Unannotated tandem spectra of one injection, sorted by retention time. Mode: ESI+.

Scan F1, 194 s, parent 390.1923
259.0959 85
241.0851 242
231.1014 76
213.0897 88
197.1313 71
195.0790 149
173.1309 58
167.0840 125
132.1037 760
129.0677 113
102.0563 378
86.0975 952
84.0455 999
72.0817 501

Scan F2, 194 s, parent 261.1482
261.1491 164
244.1216 93
243.1375 87
198.1150 89
167.0836 62
150.0605 54
141.0928 269
132.1038 582
130.0518 101
99.0817 72
97.0659 86
95.0868 55
86.0976 999
84.0456 676

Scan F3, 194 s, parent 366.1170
220.0455 241
203.0843 999
202.0345 102
174.0394 425
158.0862 114
157.0783 596
130.0668 275
130.0518 464
120.0825 169
88.0406 250
84.0455 405
72.0817 54
70.0662 46
56.0505 95

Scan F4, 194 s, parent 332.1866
259.1936 295
215.1058 308
203.1298 272
201.0895 499
187.1103 532
173.0942 448
155.0841 196
139.1134 226
132.1037 200
121.1030 246
102.0565 485
86.0976 876
84.0456 306
72.0817 999

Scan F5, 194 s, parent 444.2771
229.1577 992
116.0722 999
86.0975 571
72.0819 25
70.0662 289

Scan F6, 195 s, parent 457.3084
229.1577 875
116.0722 999
86.0975 513
70.0661 189

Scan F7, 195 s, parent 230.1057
212.0939 27
184.0992 41
137.0615 43
127.0771 24
117.0756 648
116.0722 999
109.0663 53
87.1009 394
86.0976 654
81.0710 60
76.0403 24
71.0694 152
70.0661 337

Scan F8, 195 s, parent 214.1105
214.1103 152
172.0992 553
168.1039 99
139.0771 256
126.0931 183
111.0822 581
97.0661 999
95.0868 112
95.0504 80
93.0711 480
79.0554 83
76.0403 820
69.0708 408
67.0552 97

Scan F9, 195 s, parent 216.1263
216.1257 67
141.0929 999
123.0821 231
99.0818 566
99.0454 111
97.0661 599
95.0868 570
95.0505 80
93.0712 62
81.0710 120
76.0404 143
71.0501 66
69.0709 52
67.0552 157

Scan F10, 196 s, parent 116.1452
116.1450 999
98.0979 16
74.0974 481
72.0819 17
70.0661 245
57.0709 11

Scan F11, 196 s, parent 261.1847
244.1211 101
216.1261 186
198.1152 92
141.0930 999
132.1038 451
130.0515 98
123.0823 76
99.0818 233
97.0662 309
95.0869 197
86.0975 933
84.0455 623
81.0709 56
67.0553 60

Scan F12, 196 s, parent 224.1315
224.1311 999
200.9750 73
165.0570 353
156.9848 24
155.9768 43
121.0664 224
119.0510 93
95.0504 71
93.0712 739
91.0554 197
79.0553 237
77.0396 49
60.0819 100
58.0662 143

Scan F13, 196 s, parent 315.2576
259.1936 411
203.1306 999
185.1198 189
139.1136 546
121.1028 558
97.1025 193
97.0660 144
95.0867 130
93.0711 290
81.0711 295
79.0552 165
72.0818 172
69.0709 392
55.0552 193

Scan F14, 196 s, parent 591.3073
377.1696 51
217.0846 82
187.1113 56
173.0579 69
145.0631 90
142.1245 113
118.0878 90
86.0975 999
84.0453 64
74.0610 158
72.0818 166
70.0661 70
69.0708 86
60.0454 97

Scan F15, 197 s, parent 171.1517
171.1514 982
148.9796 138
130.9683 132
111.0454 44
107.9519 39
93.0705 38
89.9411 120
89.0721 901
83.0867 309
81.0710 49
72.0818 77
72.0454 999
69.0708 35
55.0553 240

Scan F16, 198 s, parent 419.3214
188.0732 71
149.0254 774
146.0621 60
127.1502 80
104.0545 39
86.0976 152
85.1023 533
84.0454 64
74.0611 69
72.0817 65
71.0865 999
70.0661 104
57.0709 500
56.0505 39

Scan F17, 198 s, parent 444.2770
231.1719 20
229.1576 999
116.0722 979
86.0976 646
72.0817 56
70.0662 293

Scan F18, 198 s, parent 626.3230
456.2152 439
286.1441 421
248.2674 46
236.8694 49
189.0895 639
171.0788 371
155.0837 63
143.0833 230
127.0885 161
110.0727 97
86.0976 172
86.0612 612
70.0661 999
68.0505 48

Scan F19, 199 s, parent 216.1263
216.1263 56
141.0929 999
123.0821 206
99.0818 507
99.0455 123
97.0661 609
95.0868 529
95.0504 74
93.0712 55
81.0710 92
76.0404 113
71.0501 69
67.0552 136
55.0188 42

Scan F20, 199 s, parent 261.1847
216.1258 190
151.0774 42
141.0929 999
132.1036 78
123.0819 78
105.0713 38
99.0818 231
99.0454 63
97.0661 291
95.0868 197
86.0976 146
84.0455 89
81.0709 40
76.0403 55

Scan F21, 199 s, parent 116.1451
116.1450 999
98.0979 16
74.0974 504
72.0818 20
70.0661 138

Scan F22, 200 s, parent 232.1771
232.1764 118
174.1300 29
147.0231 23
146.0467 21
133.1074 24
87.1009 124
87.0958 23
86.0976 268
73.0851 525
72.0818 999
56.0586 45
55.0553 101

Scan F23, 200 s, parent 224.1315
224.1311 999
200.9747 37
165.0569 331
155.9769 50
136.0783 22
121.0665 240
119.0506 77
95.0505 53
93.0712 708
91.0555 213
79.0553 241
77.0398 41
60.0818 112
58.0661 161

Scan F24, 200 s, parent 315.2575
259.1935 354
203.1305 999
139.1135 523
121.1030 641
97.1025 238
97.0661 169
95.0868 210
93.0712 348
81.0710 414
79.0552 130
72.0818 312
70.0661 272
69.0708 474
55.0552 220

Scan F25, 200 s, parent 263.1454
263.1442 154
151.0784 31
150.0604 132
142.0960 32
141.0926 40
133.0339 42
104.0544 47
95.0867 26
89.9903 22
86.0975 999
70.0661 461
69.0708 54

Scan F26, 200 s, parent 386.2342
386.2332 870
340.2279 130
156.0785 107
139.0506 35
112.0883 47
111.0570 38
110.0727 999
97.0662 37
95.0616 150
93.0458 98
86.0975 145
84.0819 61
83.0613 139
70.0661 134

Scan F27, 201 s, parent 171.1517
171.1515 859
148.9792 187
130.9683 107
111.0817 41
111.0453 54
107.0871 41
93.0711 55
89.9411 138
89.0721 892
83.0867 253
72.0817 68
72.0454 999
69.0708 46
55.0552 236

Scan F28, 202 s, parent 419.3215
159.1143 32
149.0254 790
146.0616 39
127.1499 56
121.0302 32
86.0976 137
85.1024 492
84.0456 37
74.0612 31
72.0817 95
71.0865 999
70.0662 94
60.0454 36
57.0709 462

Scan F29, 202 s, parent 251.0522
251.0519 631
205.0453 106
178.0350 138
177.0503 52
164.0187 110
147.0573 999
130.0307 71
120.0462 526
92.0508 43
88.0405 602
86.9912 57
86.0975 130
70.0298 74
58.9960 86

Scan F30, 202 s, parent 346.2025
247.1123 96
229.1215 411
201.1261 259
183.1153 129
153.0569 186
118.0876 69
107.0506 288
102.0927 80
102.0562 128
86.0977 218
84.0456 107
72.0818 999
70.0661 254
55.0554 101

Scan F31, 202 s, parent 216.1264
216.1262 50
141.0929 999
123.0821 227
99.0818 520
99.0454 118
97.0661 610
95.0868 539
95.0505 69
93.0712 59
81.0710 127
76.0403 137
71.0501 67
67.0552 151
55.0189 49

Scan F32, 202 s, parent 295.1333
295.1329 58
278.1055 51
232.1004 36
186.0935 72
166.0886 413
136.0775 153
136.0638 35
131.0511 39
130.0515 33
120.0825 999
119.0510 32
103.0556 73
86.0975 162
84.0456 338

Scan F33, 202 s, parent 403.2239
403.2225 71
229.1222 82
217.1585 63
202.1098 100
201.1259 68
201.0896 63
187.1107 62
175.1104 73
145.0517 96
102.0563 80
86.0976 539
84.0454 76
72.0818 999
70.0661 123

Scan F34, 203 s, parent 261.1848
216.1257 158
151.0776 204
141.0930 999
135.0821 81
133.0668 161
132.1037 105
123.0822 102
105.0713 219
99.0818 299
97.0662 274
95.0868 211
91.0554 122
86.0975 173
84.0455 109

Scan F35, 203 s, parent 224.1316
224.1311 999
200.9752 38
165.0568 328
155.9768 49
137.9659 26
121.0666 203
119.0506 61
103.0555 33
95.0505 63
93.0712 671
91.0555 199
79.0553 221
60.0818 96
58.0661 121

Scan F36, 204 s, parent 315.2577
259.1931 410
203.1306 999
139.1135 637
121.1029 513
97.1024 161
97.0663 104
95.0869 148
93.0711 278
81.0710 259
72.0818 128
70.0661 170
69.0708 358
67.0552 125
55.0552 148

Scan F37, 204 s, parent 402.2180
402.2173 719
202.1102 999
187.1107 61
145.0515 615
123.1185 320
102.0927 142
101.0245 78
99.0455 164
86.0976 190
84.0819 210
81.0710 295
72.0818 119
70.0661 119
57.0708 58

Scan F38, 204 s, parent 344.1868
344.1850 96
247.1330 24
229.1574 56
213.0900 128
201.1259 49
185.0945 114
125.0731 23
116.0723 155
88.0406 61
86.0975 206
75.9788 22
72.0819 27
70.0661 999

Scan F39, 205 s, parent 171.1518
171.1514 833
148.9792 180
135.0825 55
130.9683 89
125.0977 48
111.0822 53
107.0870 83
93.0711 112
89.9411 94
89.0721 955
83.0866 318
79.0554 57
72.0454 999
55.0552 232

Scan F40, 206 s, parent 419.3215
185.8675 26
159.0944 43
149.0254 756
132.0827 37
127.1498 40
127.0883 72
121.0300 37
110.0728 32
86.0976 97
85.1023 550
72.0818 88
71.0865 999
70.0661 98
57.0709 480

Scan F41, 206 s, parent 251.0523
251.0516 746
205.0458 122
178.0342 138
164.0183 77
151.0783 63
147.0574 999
120.0460 597
92.0508 58
88.0405 621
86.9912 60
86.0975 82
70.0298 85
69.0345 65
58.9960 125

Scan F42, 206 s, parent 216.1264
216.1255 76
141.0929 999
123.0821 262
99.0818 628
99.0454 111
97.0661 620
95.0868 686
95.0504 71
93.0712 61
81.0709 156
76.0403 177
71.0501 77
69.0708 56
67.0552 194

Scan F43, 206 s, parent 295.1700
295.1684 91
166.0884 90
164.0399 31
136.0776 999
122.0288 22
121.0663 25
120.0824 197
119.0509 157
91.0554 209
86.0976 128
84.0455 57

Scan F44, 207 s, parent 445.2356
229.1571 65
229.1222 27
217.1211 583
201.1262 95
199.1105 30
116.0720 72
86.0976 162
84.0452 20
74.0612 20
72.0817 30
70.0661 999

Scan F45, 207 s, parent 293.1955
293.1946 516
202.1098 413
193.1410 526
145.0515 318
123.1185 393
102.0927 999
101.0246 59
99.0454 146
95.0868 61
84.0819 264
81.0709 329
70.0660 54
62.0611 117
58.0661 70

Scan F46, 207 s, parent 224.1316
224.1311 999
200.9751 48
177.9589 28
165.0569 335
155.9765 37
121.0665 212
119.0510 78
95.0505 46
93.0711 720
91.0554 184
79.0552 242
77.0396 45
60.0819 81
58.0662 152

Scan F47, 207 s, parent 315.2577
259.1935 390
203.1305 999
185.1197 118
139.1138 479
121.1029 519
97.1024 118
97.0661 133
95.0869 133
93.0710 288
81.0708 211
79.0551 121
72.0820 117
69.0709 303
55.0552 108

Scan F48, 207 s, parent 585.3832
585.3811 220
331.7930 32
202.1104 226
145.0514 116
129.1039 79
128.1086 53
123.1183 129
110.0725 28
102.0927 999
86.0975 33
84.0819 330
81.0709 116
70.0662 183
58.0661 55

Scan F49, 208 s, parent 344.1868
344.1851 94
326.1722 35
229.1578 90
213.0892 101
201.1260 73
196.0625 25
185.0947 152
155.0833 39
132.1036 25
125.0725 43
116.0721 224
88.0406 58
86.0976 195
70.0661 999

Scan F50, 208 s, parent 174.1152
172.0417 40
156.1040 999
146.0624 75
139.0771 60
138.0933 79
126.0934 70
111.0819 44
110.0978 73
110.0616 58
97.0662 98
95.0868 131
93.0712 37
86.0977 73
69.0709 181

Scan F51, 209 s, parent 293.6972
293.6960 208
202.1100 394
193.1413 329
145.0514 305
124.1219 67
123.1185 398
103.0962 51
102.0927 999
101.0248 66
99.0454 138
84.0819 248
81.0709 360
62.0611 102
58.0660 80

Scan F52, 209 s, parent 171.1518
171.1514 981
153.0936 43
148.9786 143
135.0826 36
130.9680 72
111.0821 57
107.0871 65
89.9410 109
89.0720 914
83.0866 253
81.0713 37
79.0551 62
72.0454 999
55.0552 279

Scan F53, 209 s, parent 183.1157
183.1156 201
166.0884 270
159.9712 128
141.9604 168
138.0932 81
131.9760 174
124.0774 999
113.9652 919
110.0616 102
97.9702 184
96.0821 80
95.0869 44
72.9382 171
56.9432 184

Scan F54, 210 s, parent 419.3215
219.1385 36
173.0942 44
149.0253 960
127.1504 58
121.0303 60
86.0975 101
85.1024 489
84.0456 29
72.0817 154
71.0865 999
70.0661 112
57.0709 580

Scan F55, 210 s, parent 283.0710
265.0598 122
219.0716 202
201.0604 309
173.0655 427
171.0676 118
159.0495 155
153.0567 259
135.0459 311
125.0613 205
107.0506 999
85.0295 361
83.0503 146
81.0710 82
79.0553 423

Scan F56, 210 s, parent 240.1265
165.0928 448
137.0980 185
123.0827 100
121.0667 143
119.0873 225
109.1030 101
95.0869 153
95.0505 137
93.0712 305
91.0557 148
83.0502 215
67.0552 137
55.0552 999
55.0188 195

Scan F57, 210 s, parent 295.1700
295.1687 77
166.0884 24
164.0396 59
136.0776 999
122.0288 36
120.0823 77
119.0507 144
91.0554 187
86.0977 67
84.0457 31

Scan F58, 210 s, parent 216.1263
216.1255 103
198.1151 107
152.1085 86
141.0929 846
123.0820 300
99.0818 999
99.0453 96
97.0661 522
95.0868 921
95.0504 67
81.0710 225
76.0403 330
69.0708 101
67.0552 198

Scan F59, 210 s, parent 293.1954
293.1946 601
275.1426 68
202.1104 370
193.1412 451
145.0515 402
123.1186 377
102.0928 999
99.0454 164
86.0976 87
84.0818 272
81.0710 359
70.0660 71
62.0610 97
58.0662 59

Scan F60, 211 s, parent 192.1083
192.1065 22
175.0811 546
146.0985 40
115.0770 373
97.0661 214
87.0275 46
73.0658 174
69.0709 999
61.0117 244

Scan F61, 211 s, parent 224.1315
224.1310 999
200.9751 56
165.0569 398
155.9765 49
121.0663 205
119.0508 83
105.0347 32
95.0503 37
93.0711 715
91.0554 232
79.0553 273
77.0395 47
60.0818 80
58.0661 137

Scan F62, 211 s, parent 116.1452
116.1450 999
98.0977 20
74.0974 502
72.0816 25
70.0661 139

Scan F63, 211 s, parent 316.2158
316.2160 440
128.1088 42
123.1185 161
116.0722 28
115.0407 46
102.0927 999
95.0869 27
86.0976 101
84.0819 109
81.0710 174
72.0818 84
70.0661 32
62.0610 62
58.0661 31

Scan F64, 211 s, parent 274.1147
274.1154 134
257.0879 402
197.0836 378
179.0724 299
161.0618 110
151.0775 415
137.0616 194
133.0666 445
119.0509 286
109.0664 155
105.0714 999
93.0710 142
91.0555 657
67.0552 198

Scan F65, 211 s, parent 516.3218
516.3206 469
403.2352 47
211.1580 254
169.1357 85
157.1107 49
140.0836 46
115.0883 43
112.0885 276
86.0975 150
84.0455 61
72.0818 150
71.0500 96
70.0661 999
60.0567 88

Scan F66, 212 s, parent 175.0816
157.1071 51
115.0770 94
97.0662 109
87.0275 34
73.0657 152
73.0296 22
69.0709 999
61.0117 174
55.0551 22

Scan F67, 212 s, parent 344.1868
344.1847 37
229.1573 47
229.1216 79
213.0895 41
201.1261 309
185.0946 55
156.1037 64
141.1040 43
138.0933 27
116.0722 999
88.0404 57
86.0975 315
73.0292 23
70.0661 759

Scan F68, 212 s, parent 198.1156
198.1157 134
152.1091 253
126.9570 42
123.0818 141
99.0818 45
98.0613 34
95.0868 999
93.0710 85
81.0710 425
79.0553 99
76.0404 580
74.0245 35
67.0553 211
55.0551 52

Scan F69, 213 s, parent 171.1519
171.1515 928
148.9787 159
130.9685 87
122.0616 30
107.0871 53
100.1132 48
97.0662 44
93.0713 39
89.9411 91
89.0721 859
86.0976 75
83.0866 296
72.0454 999
55.0553 278

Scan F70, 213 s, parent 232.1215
186.1145 48
174.1303 88
148.0625 872
142.9359 42
130.0517 999
102.0565 394
86.0976 121
85.0660 225
84.0455 823
73.0851 65
72.0818 241
57.0709 566
56.0506 35
55.0555 34

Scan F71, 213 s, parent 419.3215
341.1155 28
316.1531 26
215.1407 37
173.1308 32
173.0951 37
149.0253 761
127.1498 67
121.0302 43
86.0976 148
85.1023 537
72.0819 148
71.0865 999
70.0661 106
57.0709 450

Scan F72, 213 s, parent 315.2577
259.1938 474
203.1304 999
139.1137 614
121.1029 725
107.0870 151
102.0928 307
97.1026 158
95.0870 162
93.0710 307
84.0820 158
81.0709 523
79.0553 178
69.0708 340
55.0552 175

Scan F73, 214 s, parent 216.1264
216.1259 65
198.1150 91
172.0992 41
152.1090 109
141.0929 179
123.0821 160
99.0817 999
97.0661 76
95.0868 551
93.0711 38
81.0710 207
76.0403 334
69.0708 84
67.0552 132

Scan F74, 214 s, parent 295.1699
295.1687 88
278.1419 30
186.0942 22
166.0889 47
164.0394 30
136.0776 999
122.0282 32
120.0825 128
119.0508 125
101.8897 20
91.0555 204
86.0977 154
84.0455 47

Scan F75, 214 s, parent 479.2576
279.1376 580
264.1457 38
263.1436 132
176.0769 20
175.1214 32
121.0857 35
120.0823 194
116.0721 168
86.0975 149
72.0816 35
70.0661 999
56.0504 23

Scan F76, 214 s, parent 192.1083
192.1055 33
175.0811 672
146.0980 68
146.0620 33
115.0770 344
97.0661 239
87.0275 60
73.0658 177
69.0709 999
61.0117 242

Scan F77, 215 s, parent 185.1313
185.1311 222
168.1039 55
161.9709 25
126.0931 999
117.9814 178
116.9737 137
115.9654 47
114.9579 81
107.0871 45
93.0714 24
83.0866 451
69.0348 28
60.0454 38
55.0552 329

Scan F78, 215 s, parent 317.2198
317.2192 622
124.1219 95
123.1186 148
115.0403 75
103.0960 410
102.0928 999
86.0976 31
85.0851 41
85.0408 105
84.0820 140
82.0744 74
81.0710 166
67.0551 33
62.0611 73

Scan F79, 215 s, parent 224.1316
224.1310 999
200.9743 35
165.0569 287
155.9768 47
121.0665 182
119.0507 81
113.9649 24
95.0504 48
93.0712 701
91.0554 227
79.0553 226
77.0394 33
60.0817 74
58.0661 119

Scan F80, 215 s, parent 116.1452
116.1450 999
98.0981 19
74.0974 491
72.0818 16
70.0661 135

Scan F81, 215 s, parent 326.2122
326.2112 62
280.1686 22
229.1567 24
211.1469 257
183.1516 353
120.0821 26
116.0722 173
86.0975 95
84.0819 38
70.0661 999

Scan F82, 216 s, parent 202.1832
202.1827 292
183.1561 30
156.1039 40
146.1192 32
123.1184 179
102.0928 98
85.0659 125
81.0709 169
67.0554 67
62.0610 999
57.0709 287

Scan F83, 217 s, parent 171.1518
171.1514 999
148.9789 123
130.9680 82
111.0456 48
107.9517 44
107.0870 50
95.0504 34
89.9412 59
89.0722 928
86.0975 58
83.0866 277
79.0552 37
72.0454 936
55.0552 184

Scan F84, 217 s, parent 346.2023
328.1696 90
229.1212 295
201.1261 983
183.1156 83
156.1040 112
155.1200 134
141.1041 83
96.0820 139
88.0405 108
86.0976 999
84.0819 153
72.0818 231
70.0661 128
69.0709 133

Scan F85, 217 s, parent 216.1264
216.1257 75
198.1153 96
172.0994 36
152.1088 76
141.0929 358
123.0821 195
99.0818 999
99.0455 43
97.0661 209
95.0868 604
81.0709 221
76.0403 331
69.0708 85
67.0552 131

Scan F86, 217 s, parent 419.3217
190.2396 25
173.0934 33
149.0254 831
127.1501 48
121.0301 48
110.0322 27
86.0975 263
85.1024 538
84.0818 30
72.0819 60
71.0865 999
70.0662 95
60.0456 38
57.0709 488

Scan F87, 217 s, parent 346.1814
346.1807 236
229.1216 329
201.1262 986
183.1155 94
156.1039 163
155.1200 168
141.1042 147
96.0820 134
88.0405 109
86.0976 999
84.0819 114
72.0818 242
70.0662 132
69.0709 117

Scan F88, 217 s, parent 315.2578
259.1936 493
203.1305 999
185.1192 146
139.1136 640
131.0871 119
121.1030 637
102.0929 325
97.1025 163
97.0661 167
93.0713 277
81.0711 430
79.0552 153
69.0709 290
67.0553 155

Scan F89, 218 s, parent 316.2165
316.2159 424
203.1304 29
128.1089 28
123.1185 193
115.0405 56
102.0928 999
95.0867 25
86.0976 63
84.0819 117
81.0710 176
72.0817 26
67.0553 26
62.0611 51
57.0709 22

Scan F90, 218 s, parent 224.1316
224.1312 999
200.9753 54
165.0569 353
134.0290 52
121.0665 210
119.0510 78
113.9654 34
95.0504 71
93.0712 787
91.0555 228
88.0227 40
79.0553 247
60.0818 81
58.0662 139

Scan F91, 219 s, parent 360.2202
316.2158 154
229.1214 139
215.1419 148
211.1121 86
201.1260 193
183.1153 283
132.1037 385
118.0880 246
109.1027 213
102.0564 193
86.0975 999
85.0295 95
84.0455 323
72.0818 706

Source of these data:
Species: Mus musculus
Instrument: Q Exactive
Study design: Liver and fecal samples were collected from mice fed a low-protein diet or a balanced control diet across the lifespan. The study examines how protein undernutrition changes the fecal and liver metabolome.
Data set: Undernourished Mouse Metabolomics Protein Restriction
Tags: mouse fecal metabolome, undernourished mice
